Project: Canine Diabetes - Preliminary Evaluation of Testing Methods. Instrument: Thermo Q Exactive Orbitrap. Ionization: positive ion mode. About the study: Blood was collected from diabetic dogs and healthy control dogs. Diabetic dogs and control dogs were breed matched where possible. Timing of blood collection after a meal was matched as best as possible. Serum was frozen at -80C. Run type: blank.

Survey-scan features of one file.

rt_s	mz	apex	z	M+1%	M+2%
804	200.200	2.9e5	1	15	-
804	178.567	6.7e4	-	-	-
804	116.524	4.6e5	-	-	-
804	119.025	2.2e5	-	-	-
804	186.987	6.5e4	-	-	-
804	91.008	2.6e5	-	-	-
804	102.009	9.1e4	-	-	-
804	114.518	7.2e4	-	-	-
805	103.532	6.9e4	-	-	-
805	119.013	2.1e5	-	-	-
805	90.009	1.6e5	-	-	-
806	110.989	2.8e5	-	-	-
806	184.485	1.4e5	-	-	-
806	396.331	2.5e5	1	23	-
806	88.509	1.5e5	-	-	-
806	70.991	1.4e5	-	-	-
806	379.304	6.5e4	-	-	-
806	401.286	1.4e5	-	-	-
806	103.037	1.0e5	-	-	-
807	153.993	1.2e5	-	-	-
807	92.006	1.1e5	-	-	-
807	372.346	7.9e4	-	-	-
807	269.208	2.9e5	1	13	-
808	224.989	8.5e4	-	-	-
808	247.226	1.0e5	-	-	-
808	83.517	8.4e4	-	-	-
809	92.503	2.6e5	-	-	-
809	70.012	1.7e5	-	-	-
809	108.023	2.2e5	-	-	-
809	215.256	1.8e5	-	-	-
809	111.142	7.6e4	-	-	-
809	90.009	1.5e5	-	-	-
809	137.037	1.5e5	-	-	-
809	155.143	7.1e4	-	-	-
810	211.169	1.5e5	-	-	-
810	355.223	1.1e5	-	-	-
810	110.897	6.6e4	-	-	-
810	102.008	8.8e4	-	-	-
810	335.278	5.1e5	1	22	-
810	249.184	1.4e5	-	-	-
